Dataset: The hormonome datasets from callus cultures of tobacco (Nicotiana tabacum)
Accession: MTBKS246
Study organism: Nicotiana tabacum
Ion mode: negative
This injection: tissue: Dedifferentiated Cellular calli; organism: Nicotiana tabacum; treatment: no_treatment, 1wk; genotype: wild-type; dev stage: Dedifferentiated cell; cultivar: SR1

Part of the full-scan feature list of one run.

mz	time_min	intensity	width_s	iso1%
214.019	16.18	8.3e2	2	-
214.154	16.20	1.2e3	3	-
209.013	16.24	1.6e3	10	-
214.109	16.24	1.0e3	3	-
214.036	16.24	7.9e2	3	-
208.985	16.25	2.1e3	22	-
214.063	16.25	2.0e3	8	-
209.056	16.27	1.3e3	8	-
214.003	16.28	1.9e3	6	-
214.080	16.29	9.1e2	6	-
209.057	16.33	1.3e3	5	-
214.154	16.38	1.6e3	7	-
209.056	16.43	1.5e3	5	-
209.013	16.44	1.6e3	5	-
214.088	16.46	1.3e3	8	-
214.072	16.47	1.1e3	8	-
214.109	16.48	1.1e3	9	-
214.154	16.49	1.3e3	4	-
214.036	16.49	1.2e3	2	-
209.155	16.49	2.4e3	10	-
214.145	16.51	4.3e3	11	-
214.117	16.55	9.9e3	8	-
208.940	16.61	3.5e3	53	-
209.009	16.62	3.6e3	60	-
214.109	16.62	1.0e3	6	-
209.013	16.63	1.4e3	11	-
209.101	16.64	8.9e2	3	-
214.063	16.64	1.4e3	12	-
209.020	16.65	1.2e3	5	-
214.153	16.66	2.4e3	14	-
213.952	16.70	9.1e2	2	-
209.046	16.72	8.2e3	149	-
209.021	16.75	9.9e2	2	-
209.013	16.76	1.7e3	9	-
209.057	16.78	1.8e3	21	-
214.153	16.84	1.9e3	8	-
209.020	16.86	1.4e3	2	-
214.109	16.89	1.1e3	3	-
214.063	16.93	1.4e3	5	-
214.036	16.93	6.3e2	2	-
214.072	16.95	9.0e2	2	-
214.154	16.96	1.9e3	3	-
209.020	16.96	1.1e3	2	-
333.111	17.03	2.8e3	11	-
333.099	17.03	1.9e3	4	-
331.082	17.07	1.6e3	2	-
331.168	17.07	2.0e3	2	-
333.082	17.08	1.4e3	3	-
333.120	17.12	2.3e3	9	-
331.177	17.16	9.4e4	8	-
333.182	17.16	3.7e3	8	-
333.151	17.19	2.8e4	5	-
331.141	17.19	1.8e4	9	-
333.120	17.25	1.7e3	3	-
331.120	17.26	8.9e3	11	-
331.249	17.27	1.0e4	5	-
330.984	17.27	1.4e3	5	-
333.111	17.28	2.4e3	11	-
331.131	17.30	3.9e3	19	-
331.105	17.30	3.4e3	15	-
331.046	17.30	2.1e3	4	-
331.167	17.32	2.9e3	8	-
333.099	17.33	1.7e3	4	-
331.095	17.35	1.1e3	2	-
333.120	17.39	2.5e3	3	-
331.257	17.40	1.4e3	2	-
331.203	17.41	4.1e3	10	-
333.031	17.49	9.8e3	6	-
331.240	17.51	4.7e5	6	-
333.208	17.51	1.8e3	5	-
333.245	17.53	3.6e3	7	-
333.120	17.53	2.2e3	6	-
331.131	17.55	2.1e3	4	-
333.022	17.58	2.2e3	6	-
331.250	17.60	5.6e3	4	-
331.192	17.61	3.3e3	10	-
333.156	17.61	5.9e3	29	-
330.984	17.63	1.4e3	3	-
333.182	17.64	1.6e3	4	-
333.147	17.65	2.4e3	16	-
333.099	17.65	2.1e3	6	-
331.240	17.70	1.5e5	5	-
333.111	17.71	2.8e3	16	-
331.250	17.72	3.4e3	7	-
333.182	17.73	2.1e3	4	-
331.131	17.75	1.6e3	5	-
333.100	17.76	2.6e3	3	-
330.984	17.77	9.9e2	2	-
333.023	17.80	1.7e3	5	-
333.062	17.81	9.4e2	2	-
330.984	17.82	1.7e3	3	-
333.182	17.83	1.8e3	6	-
331.083	17.83	1.2e3	2	-
333.120	17.87	2.7e3	10	-
333.022	17.87	1.4e3	3	-
331.177	17.90	7.9e4	16	-
331.070	17.94	1.9e3	6	-
331.203	17.95	3.8e3	17	-
333.100	17.97	1.8e3	3	-
333.168	18.02	2.6e6	6	-
331.095	18.02	2.3e3	6	-
331.192	18.07	1.7e3	9	-
331.167	18.08	3.1e3	7	-
333.022	18.14	1.7e3	5	-
331.015	18.15	1.6e3	2	-
333.099	18.17	1.5e3	3	-
333.207	18.18	2.0e3	3	-
331.249	18.19	1.3e4	7	-
331.015	18.19	2.5e3	4	-
333.284	18.21	1.6e3	5	-
331.000	18.23	1.4e4	89	-
333.182	18.23	1.9e3	11	-
333.120	18.23	1.4e3	2	-
333.050	18.26	1.9e3	2	-
333.147	18.26	1.6e3	5	-
331.177	18.29	8.9e4	10	-
331.153	18.29	4.4e4	7	-
333.075	18.30	3.8e3	10	-
333.208	18.34	2.4e3	4	-
333.120	18.36	2.0e3	4	-
333.156	18.37	5.1e3	15	-
333.229	18.37	4.4e3	15	-
331.083	18.37	3.0e3	4	-
331.240	18.37	1.9e3	5	-
333.147	18.40	1.6e3	5	-
333.111	18.41	1.5e3	2	-
333.207	18.41	1.5e3	3	-
331.166	18.43	1.5e3	2	-
331.083	18.44	1.3e3	4	-
333.192	18.45	6.9e4	5	-
331.192	18.47	1.6e3	5	-
331.167	18.48	1.6e3	3	-
330.984	18.49	1.7e3	2	-
322.203	18.52	3.6e3	4	-
328.177	18.53	2.6e3	4	-
322.151	18.54	7.7e3	5	-
328.222	18.58	1.2e5	7	-
328.120	18.63	2.3e3	10	-
322.166	18.68	2.1e3	13	-
328.149	18.69	4.8e3	11	-
328.177	18.69	3.8e3	8	-
328.213	18.72	1.7e3	2	-
328.168	18.75	1.2e3	4	-
328.119	18.76	3.4e3	11	-
322.239	18.80	2.6e3	4	-
322.129	18.82	1.3e3	2	-
328.139	18.84	6.7e3	7	-
328.223	18.87	7.3e5	7	-
322.175	18.90	3.8e3	22	-
322.188	18.96	2.1e3	5	-
322.139	19.01	1.9e3	2	-
328.175	19.07	4.9e3	7	-
322.239	19.09	2.6e3	4	-
328.130	19.18	2.6e3	6	-
328.120	19.19	1.6e3	3	-
322.094	19.19	2.5e3	8	-
322.166	19.20	3.0e3	15	-
328.149	19.21	2.1e3	6	-
328.053	19.21	1.7e3	2	-
322.138	19.21	3.0e3	7	-
322.130	19.23	1.4e3	4	-
328.177	19.30	1.8e3	4	-
328.139	19.31	4.3e3	5	-
328.148	19.33	1.7e3	3	-
328.119	19.33	1.8e3	3	-
322.130	19.34	1.5e3	4	-
322.094	19.35	1.7e3	3	-
322.211	19.38	1.7e3	7	-
328.177	19.42	2.0e3	6	-
328.120	19.46	1.4e3	3	-
322.175	19.48	5.3e3	26	-
322.140	19.50	1.1e3	3	-
328.223	19.56	6.7e6	6	-
322.203	19.56	5.0e4	7	-
328.149	19.66	2.1e3	2	-
328.089	19.69	1.7e3	3	-
322.166	19.70	2.9e3	10	-
328.167	19.70	1.4e3	6	-
328.140	19.72	2.4e3	13	-
328.239	19.76	3.7e3	2	-
328.089	19.76	1.4e3	2	-
328.120	19.81	3.3e3	14	-
322.166	19.82	1.4e3	8	-
322.092	19.83	2.3e3	5	-
328.249	19.84	2.6e3	3	-
328.177	19.86	1.5e3	4	-
322.115	19.86	1.4e3	3	-
328.213	19.91	1.8e3	3	-
328.140	19.93	2.0e3	4	-
322.167	19.95	1.6e3	2	-
322.211	19.99	4.3e3	7	-
322.188	20.00	2.7e3	6	-
328.139	20.05	4.4e3	8	-
328.053	20.07	1.5e3	2	-
322.136	20.08	3.4e4	8	-
328.177	20.09	1.4e3	3	-
328.149	20.10	3.4e3	11	-
322.203	20.11	1.8e3	5	-
322.203	20.20	1.6e3	8	-
328.053	20.34	1.4e3	2	-
322.203	20.35	1.5e3	2	-
328.213	20.38	9.6e2	2	-
322.212	20.39	9.7e2	4	-
328.177	20.44	1.5e3	3	-
